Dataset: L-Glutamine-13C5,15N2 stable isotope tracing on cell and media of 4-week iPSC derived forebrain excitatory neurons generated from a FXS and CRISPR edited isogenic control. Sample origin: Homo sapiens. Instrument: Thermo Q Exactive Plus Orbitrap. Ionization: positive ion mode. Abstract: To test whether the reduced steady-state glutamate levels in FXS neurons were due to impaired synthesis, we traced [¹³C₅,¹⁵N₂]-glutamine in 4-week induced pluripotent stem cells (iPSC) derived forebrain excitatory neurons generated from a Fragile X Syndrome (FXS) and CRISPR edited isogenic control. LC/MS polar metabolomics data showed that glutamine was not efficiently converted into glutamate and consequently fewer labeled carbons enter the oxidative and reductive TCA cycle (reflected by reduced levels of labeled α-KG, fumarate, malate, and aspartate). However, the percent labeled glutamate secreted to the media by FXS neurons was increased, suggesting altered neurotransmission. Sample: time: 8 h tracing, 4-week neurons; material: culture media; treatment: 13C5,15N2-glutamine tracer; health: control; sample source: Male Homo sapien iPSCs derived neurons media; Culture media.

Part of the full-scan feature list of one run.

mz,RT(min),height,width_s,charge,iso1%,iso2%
158.093,13.04,5.7e5,23,1,9,-
219.109,13.04,5.1e5,22,1,11,-
179.090,13.04,1.2e5,23,-,-,-
203.121,13.04,1.0e5,22,-,-,-
182.136,13.04,8.0e4,23,-,-,-
317.047,13.04,7.8e4,28,-,-,-
187.108,13.04,5.8e4,64,-,-,-
121.088,13.04,5.8e4,19,-,-,-
216.123,13.04,5.4e4,41,-,-,-
182.093,13.04,5.2e4,123,-,-,-
225.129,13.04,4.9e4,10,-,-,-
168.113,13.04,4.7e4,52,-,-,-
114.105,13.04,4.7e4,28,-,-,-
215.158,13.04,4.6e4,83,-,-,-
174.149,13.04,4.3e4,58,-,-,-
212.165,13.04,4.2e4,10,-,-,-
135.081,13.04,4.2e4,84,-,-,-
396.228,13.07,2.0e5,25,-,-,-
230.125,13.07,1.0e5,20,-,-,-
71.069,13.07,6.1e4,64,-,-,-
105.111,13.07,5.4e4,23,-,-,-
127.123,13.07,5.2e4,32,-,-,-
138.103,13.07,5.2e4,13,-,-,-
128.144,13.07,4.9e4,64,-,-,-
340.268,13.07,4.9e4,32,-,-,-
365.207,13.07,4.7e4,10,-,-,-
110.097,13.07,4.5e4,39,-,-,-
192.102,13.07,4.2e4,14,-,-,-
182.081,13.09,5.1e4,13,-,-,-
131.118,13.11,7.1e5,13,-,-,-
114.103,13.11,6.9e4,41,-,-,-
120.102,13.11,5.3e4,26,-,-,-
187.144,13.11,4.8e4,36,-,-,-
106.051,13.11,4.2e4,22,-,-,-
75.094,13.11,4.1e4,17,-,-,-
133.105,13.14,6.2e4,192,-,-,-
135.115,13.14,5.9e4,22,-,-,-
259.075,13.14,5.3e4,19,-,-,-
76.040,13.14,4.5e4,23,-,-,-
185.117,13.14,4.3e4,12,-,-,-
139.098,13.14,4.0e4,15,-,-,-
97.065,13.14,3.9e4,36,-,-,-
112.087,13.16,7.2e5,17,-,-,-
183.102,13.16,4.1e4,17,-,-,-
117.139,13.19,4.9e4,13,-,-,-
84.064,13.19,4.6e4,36,-,-,-
149.096,13.19,4.5e4,26,-,-,-
215.223,13.19,4.5e4,10,-,-,-
313.176,13.19,4.2e4,58,-,-,-
221.074,13.19,4.0e4,23,-,-,-
100.114,13.19,3.1e4,10,-,-,-
166.123,13.21,4.1e4,22,-,-,-
240.143,13.21,4.1e4,16,-,-,-
284.889,13.24,6.5e4,128,-,-,-
198.149,13.24,3.7e4,9,-,-,-
113.060,13.26,4.6e4,17,-,-,-
251.201,13.26,3.9e4,17,-,-,-
203.956,13.26,2.9e4,7,-,-,-
106.053,13.28,5.5e4,16,-,-,-
300.984,13.28,5.3e4,59,-,-,-
389.345,13.28,4.2e4,71,-,-,-
205.004,13.31,5.8e4,141,-,-,-
300.892,13.31,5.5e4,119,-,-,-
199.015,13.33,3.3e4,10,-,-,-
115.076,13.36,3.4e4,10,-,-,-
330.073,13.36,3.3e4,28,-,-,-
133.076,13.38,5.3e4,36,-,-,-
272.186,13.38,4.4e4,64,-,-,-
206.190,13.38,4.2e4,61,-,-,-
163.087,13.38,4.2e4,12,-,-,-
89.055,13.38,4.0e4,28,-,-,-
232.170,13.38,3.5e4,23,-,-,-
252.164,13.41,9.1e4,25,-,-,-
108.056,13.41,3.9e4,15,-,-,-
135.117,13.41,3.2e4,12,-,-,-
400.244,13.43,5.3e4,74,-,-,-
168.102,13.43,4.9e4,61,-,-,-
178.086,13.43,4.7e4,19,-,-,-
159.100,13.43,4.4e4,17,-,-,-
170.081,13.43,3.8e4,48,-,-,-
173.092,13.43,3.8e4,46,-,-,-
168.069,13.45,5.2e4,10,-,-,-
286.310,13.45,5.1e4,33,-,-,-
214.217,13.45,3.6e4,10,-,-,-
185.184,13.45,3.5e4,16,-,-,-
113.091,13.45,3.5e4,13,-,-,-
290.269,13.48,4.5e4,26,-,-,-
384.967,13.48,4.0e4,23,-,-,-
117.091,13.48,3.9e4,19,-,-,-
230.175,13.48,3.6e4,16,-,-,-
314.269,13.50,5.0e4,49,-,-,-
83.050,13.50,4.3e4,38,-,-,-
195.113,13.50,4.2e4,25,-,-,-
454.870,13.50,3.7e4,30,-,-,-
162.097,13.50,3.5e4,20,-,-,-
105.074,13.50,3.4e4,13,-,-,-
340.268,13.50,3.3e4,10,-,-,-
143.118,13.50,3.1e4,9,-,-,-
204.008,13.53,3.2e4,19,-,-,-
201.973,13.55,1.7e5,179,-,-,-
303.921,13.55,6.8e4,97,-,-,-
301.932,13.55,4.3e4,32,-,-,-
75.094,13.55,3.6e4,13,-,-,-
136.112,13.55,3.1e4,17,-,-,-
157.989,13.57,5.6e4,67,-,-,-
200.201,13.57,4.5e4,26,-,-,-
164.093,13.57,4.0e4,13,-,-,-
160.116,13.57,3.5e4,22,-,-,-
125.038,13.60,2.4e5,329,-,-,-
127.062,13.60,3.3e4,12,-,-,-
202.886,13.60,3.2e4,25,-,-,-
181.109,13.60,2.5e4,14,-,-,-
340.884,13.62,5.5e4,93,-,-,-
188.176,13.62,2.9e4,10,-,-,-
200.237,13.65,4.0e4,10,-,-,-
198.149,13.65,3.6e4,14,-,-,-
388.181,13.65,3.4e4,13,-,-,-
280.984,13.67,8.3e4,71,-,-,-
150.066,13.67,4.4e4,38,-,-,-
429.279,13.67,3.5e4,13,-,-,-
196.126,13.67,3.2e4,13,-,-,-
125.096,13.67,2.9e4,9,-,-,-
158.922,13.70,5.9e4,139,-,-,-
192.138,13.70,4.9e4,142,-,-,-
200.128,13.70,3.8e4,43,-,-,-
227.164,13.70,3.3e4,10,-,-,-
222.149,13.70,2.9e4,10,-,-,-
223.955,13.72,1.6e5,174,-,-,-
121.076,13.72,4.2e4,19,-,-,-
127.123,13.72,3.8e4,20,-,-,-
167.154,13.72,3.8e4,25,-,-,-
191.093,13.72,3.2e4,13,-,-,-
123.067,13.74,6.7e4,87,-,-,-
79.042,13.74,5.1e4,163,-,-,-
119.090,13.74,4.7e4,22,-,-,-
76.040,13.74,3.7e4,28,-,-,-
195.088,13.74,3.5e4,13,-,-,-
260.072,13.77,4.9e4,100,-,-,-
161.999,13.77,4.0e4,16,-,-,-
81.018,13.77,3.7e4,16,-,-,-
141.091,13.77,3.3e4,10,-,-,-
105.034,13.79,4.6e4,36,-,-,-
200.165,13.79,3.9e4,60,-,-,-
121.101,13.79,3.3e4,39,-,-,-
170.154,13.79,3.1e4,9,-,-,-
171.157,13.79,3.0e4,14,-,-,-
217.950,13.82,9.6e4,161,-,-,-
140.021,13.82,3.8e4,32,-,-,-
142.948,13.84,5.5e5,218,-,-,-
203.007,13.84,2.9e5,177,-,-,-
220.925,13.84,2.1e5,205,-,-,-
124.044,13.84,8.2e4,160,-,-,-
167.118,13.84,4.9e4,70,-,-,-
164.093,13.84,4.2e4,35,-,-,-
235.181,13.84,4.0e4,30,-,-,-
354.036,13.84,3.1e4,13,-,-,-
131.118,13.86,8.6e5,74,-,-,-
141.051,13.86,1.2e5,189,-,-,-
156.991,13.86,7.4e4,244,-,-,-
373.322,13.86,3.9e4,42,-,-,-
218.984,13.89,1.2e5,169,-,-,-
172.146,13.89,4.0e4,10,-,-,-
220.206,13.89,3.7e4,14,-,-,-
173.117,13.89,3.6e4,16,-,-,-
199.015,13.89,3.5e4,13,-,-,-
159.100,13.91,4.4e4,29,-,-,-
216.123,13.91,4.2e4,16,-,-,-
202.918,13.91,3.7e4,25,-,-,-
177.127,13.91,3.2e4,20,-,-,-
601.286,13.91,2.9e4,17,-,-,-
126.075,13.91,2.8e4,9,-,-,-
97.065,13.94,4.3e4,60,-,-,-
290.269,13.94,4.3e4,25,-,-,-
332.280,13.94,3.7e4,10,-,-,-
214.253,13.94,3.5e4,33,-,-,-
74.099,13.96,6.2e4,14,-,-,-
264.889,13.96,4.4e4,17,-,-,-
135.117,13.96,4.4e4,116,-,-,-
96.958,13.96,3.5e4,19,-,-,-
159.077,13.96,3.1e4,29,-,-,-
145.108,13.98,1.8e5,25,-,-,-
286.310,13.98,4.7e4,16,-,-,-
135.067,13.98,3.9e4,38,-,-,-
139.075,13.98,3.2e4,16,-,-,-
150.055,14.01,4.3e4,29,-,-,-
136.112,14.01,3.8e4,28,-,-,-
232.170,14.01,3.8e4,17,-,-,-
175.098,14.03,5.9e4,83,-,-,-
167.093,14.03,5.3e4,120,-,-,-
144.077,14.03,5.2e4,61,-,-,-
96.056,14.03,4.9e4,128,-,-,-
181.122,14.03,4.5e4,33,-,-,-
213.149,14.03,4.0e4,39,-,-,-
214.217,14.03,2.8e4,12,-,-,-
165.071,14.06,7.9e4,129,-,-,-
150.103,14.06,4.7e4,80,-,-,-
105.074,14.06,3.8e4,28,-,-,-
83.050,14.06,3.4e4,9,-,-,-
200.201,14.06,3.4e4,20,-,-,-
354.036,14.06,3.2e4,6,-,-,-
251.201,14.06,3.2e4,25,-,-,-
183.113,14.06,2.8e4,12,-,-,-
78.956,14.08,5.1e4,151,-,-,-
96.064,14.08,3.2e4,17,-,-,-
171.138,14.08,3.1e4,9,-,-,-
115.051,14.11,4.9e4,147,-,-,-
201.160,14.11,4.8e4,48,-,-,-
71.069,14.11,3.8e4,39,-,-,-
152.057,14.11,3.6e4,12,-,-,-
112.040,14.11,3.5e4,32,-,-,-
154.061,14.11,3.0e4,10,-,-,-
178.098,14.13,4.8e4,65,-,-,-
168.066,14.13,4.4e4,74,-,-,-
124.041,14.15,2.1e5,225,-,-,-
115.076,14.15,3.1e4,17,-,-,-
108.056,14.18,5.3e4,73,-,-,-
219.989,14.18,4.8e4,29,-,-,-
198.001,14.18,3.7e4,22,-,-,-
195.113,14.18,3.4e4,13,-,-,-
198.149,14.18,3.4e4,25,-,-,-
221.074,14.20,4.4e4,38,-,-,-
452.881,14.20,3.8e4,23,-,-,-
302.966,14.20,3.8e4,17,-,-,-
194.154,14.20,3.6e4,35,-,-,-
185.129,14.20,3.4e4,10,-,-,-
274.994,14.20,3.2e4,13,-,-,-
220.206,14.20,2.8e4,13,-,-,-
166.123,14.23,4.5e4,10,-,-,-
126.103,14.23,3.7e4,23,-,-,-
141.091,14.23,3.6e4,16,-,-,-
183.102,14.23,3.3e4,16,-,-,-
179.093,14.25,5.5e4,90,-,-,-
150.055,14.25,4.4e4,17,-,-,-
76.040,14.25,3.8e4,15,-,-,-
187.144,14.25,3.6e4,9,-,-,-
214.217,14.25,3.4e4,12,-,-,-
204.123,14.25,3.4e4,9,-,-,-
185.165,14.28,5.1e4,54,-,-,-
195.088,14.28,4.3e4,44,-,-,-
173.092,14.28,3.5e4,13,-,-,-
119.090,14.28,3.1e4,10,-,-,-
108.045,14.30,4.9e4,29,-,-,-
106.053,14.30,4.2e4,73,-,-,-
96.958,14.30,4.0e4,10,-,-,-
160.902,14.30,3.7e4,10,-,-,-
202.886,14.32,4.0e4,9,-,-,-
171.077,14.32,3.7e4,12,-,-,-
165.077,14.32,3.2e4,13,-,-,-
159.077,14.35,4.5e4,19,-,-,-
313.176,14.35,4.3e4,6,-,-,-
117.091,14.35,4.1e4,32,-,-,-
365.207,14.35,3.7e4,31,-,-,-
152.057,14.35,3.7e4,10,-,-,-
186.149,14.37,4.6e4,119,-,-,-
297.242,14.37,4.5e4,46,-,-,-
220.170,14.37,3.8e4,41,-,-,-
174.149,14.37,3.7e4,20,-,-,-
274.910,14.37,3.7e4,9,-,-,-
75.064,14.37,3.5e4,42,-,-,-
232.170,14.37,3.3e4,16,-,-,-
286.310,14.40,4.5e4,42,-,-,-
250.892,14.40,3.4e4,7,-,-,-
163.087,14.40,3.0e4,17,-,-,-
123.117,14.42,4.9e4,47,-,-,-
88.079,14.42,4.6e4,17,-,-,-
107.086,14.42,4.3e4,23,-,-,-
133.076,14.42,4.0e4,32,-,-,-
183.113,14.42,3.9e4,32,-,-,-
211.108,14.42,3.7e4,9,-,-,-
83.050,14.45,5.3e4,79,-,-,-
178.098,14.45,4.0e4,25,-,-,-
240.143,14.45,3.6e4,15,-,-,-
112.040,14.45,3.6e4,17,-,-,-
103.132,14.45,3.1e4,17,-,-,-
213.094,14.45,3.0e4,16,-,-,-
222.921,14.47,1.2e5,184,-,-,-
242.907,14.47,1.0e5,216,-,-,-
170.093,14.47,4.6e4,81,-,-,-
429.279,14.47,4.0e4,47,-,-,-
139.098,14.47,3.4e4,9,-,-,-
195.113,14.47,3.3e4,15,-,-,-
326.280,14.47,3.0e4,12,-,-,-
201.160,14.49,4.5e4,31,-,-,-
119.040,14.49,3.8e4,13,-,-,-
236.899,14.49,3.6e4,32,-,-,-
242.999,14.52,9.1e4,134,-,-,-
182.118,14.52,4.8e4,77,-,-,-
398.265,14.52,4.2e4,26,-,-,-
254.175,14.52,4.0e4,33,-,-,-
244.033,14.52,4.0e4,41,-,-,-
244.191,14.52,3.4e4,9,-,-,-
197.009,14.54,7.3e4,121,-,-,-
149.096,14.54,5.4e4,57,-,-,-
235.181,14.54,4.5e4,92,-,-,-
186.124,14.54,4.2e4,67,-,-,-
234.149,14.54,3.7e4,20,-,-,-
88.073,14.57,4.9e4,73,-,-,-
351.937,14.57,4.8e4,29,-,-,-
137.107,14.57,4.7e4,86,-,-,-
160.116,14.57,4.6e4,35,-,-,-
159.100,14.57,4.4e4,71,-,-,-
209.190,14.57,4.1e4,71,-,-,-
126.078,14.57,3.8e4,13,-,-,-
121.102,14.57,3.2e4,12,-,-,-
192.102,14.57,3.1e4,12,-,-,-
239.932,14.59,6.6e4,151,-,-,-
119.090,14.59,4.6e4,31,-,-,-
185.117,14.59,4.1e4,12,-,-,-
89.108,14.61,8.7e5,87,-,-,-
139.018,14.61,6.6e5,343,-,-,-
212.212,14.61,4.6e4,61,-,-,-
197.092,14.61,4.6e4,64,-,-,-
253.216,14.61,3.4e4,15,-,-,-
123.092,14.64,6.0e4,94,-,-,-
215.158,14.64,5.1e4,31,-,-,-
135.081,14.64,5.1e4,45,-,-,-
340.268,14.64,4.9e4,73,-,-,-
167.154,14.64,3.7e4,33,-,-,-
211.097,14.66,4.1e4,9,-,-,-
232.170,14.66,3.8e4,41,-,-,-
179.118,14.66,3.5e4,20,-,-,-
143.118,14.69,5.0e4,77,-,-,-
297.243,14.69,5.0e4,47,-,-,-
216.123,14.69,4.4e4,100,-,-,-
180.904,14.71,1.1e5,200,-,-,-
237.196,14.71,4.5e4,94,-,-,-
213.094,14.71,4.3e4,17,-,-,-
219.989,14.71,4.2e4,19,-,-,-
141.091,14.71,3.8e4,19,-,-,-
121.076,14.71,3.3e4,20,-,-,-
142.098,14.74,4.5e4,32,-,-,-
71.069,14.74,4.2e4,33,-,-,-
200.128,14.74,4.1e4,55,-,-,-
214.217,14.74,3.3e4,22,-,-,-
113.104,14.74,3.1e4,29,-,-,-
146.165,14.76,8.0e5,10,-,-,-
163.033,14.76,6.7e4,145,-,-,-
206.190,14.76,4.6e4,51,-,-,-
212.165,14.76,4.3e4,105,-,-,-
180.045,14.78,1.1e5,206,-,-,-
115.076,14.78,4.4e4,16,-,-,-
302.966,14.78,3.9e4,19,-,-,-
107.086,14.78,3.6e4,17,-,-,-
137.065,14.78,3.3e4,12,-,-,-
199.170,14.78,3.3e4,13,-,-,-
311.269,14.78,3.1e4,10,-,-,-
150.103,14.81,4.0e4,13,-,-,-
241.179,14.81,3.7e4,22,-,-,-
340.884,14.81,3.7e4,28,-,-,-
166.065,14.83,1.8e5,251,-,-,-
256.984,14.83,4.0e4,12,-,-,-
200.201,14.83,3.9e4,12,-,-,-
185.184,14.83,3.1e4,12,-,-,-
174.149,14.86,4.7e4,38,-,-,-
188.092,14.86,4.0e4,17,-,-,-
254.175,14.86,3.8e4,22,-,-,-
127.062,14.86,3.7e4,9,-,-,-
191.180,14.88,5.2e4,109,-,-,-
300.892,14.88,4.8e4,9,-,-,-
139.076,14.88,3.6e4,19,-,-,-
179.991,14.88,3.3e4,9,-,-,-
172.146,14.91,3.9e4,68,-,-,-
162.113,14.93,4.8e4,10,-,-,-
234.149,14.93,3.4e4,28,-,-,-
220.170,14.93,3.3e4,12,-,-,-
177.128,14.93,3.0e4,16,-,-,-
112.040,14.93,2.9e4,9,-,-,-
153.091,14.95,5.9e4,115,-,-,-
290.269,14.95,4.8e4,52,-,-,-
123.092,14.95,4.5e4,10,-,-,-
136.112,14.95,4.3e4,31,-,-,-
133.076,14.95,4.1e4,32,-,-,-
212.128,14.95,4.0e4,10,-,-,-
124.004,14.95,3.2e4,16,-,-,-
75.064,14.95,3.1e4,26,-,-,-
131.118,14.98,7.2e5,47,-,-,-
209.154,14.98,5.4e4,125,-,-,-
88.079,14.98,4.6e4,29,-,-,-
84.064,14.98,3.8e4,28,-,-,-
183.113,14.98,3.8e4,29,-,-,-
106.052,14.98,3.8e4,10,-,-,-
601.286,14.98,3.6e4,29,-,-,-
157.989,15.00,5.8e4,96,-,-,-
202.918,15.00,4.7e4,83,-,-,-
134.073,15.00,4.2e4,31,-,-,-
452.881,15.00,4.0e4,36,-,-,-
168.113,15.00,3.3e4,20,-,-,-
184.133,15.03,5.7e4,182,-,-,-
211.108,15.03,3.7e4,13,-,-,-
123.117,15.03,3.6e4,22,-,-,-
182.093,15.03,3.6e4,29,-,-,-
258.243,15.03,3.5e4,16,-,-,-
218.896,15.03,3.4e4,16,-,-,-
220.206,15.03,3.1e4,10,-,-,-
97.992,15.05,2.1e5,287,-,-,-
165.068,15.05,1.2e5,186,-,-,-
145.934,15.05,6.2e4,164,-,-,-
181.031,15.05,5.7e4,142,-,-,-
198.001,15.05,5.1e4,57,-,-,-
193.123,15.05,4.0e4,51,-,-,-
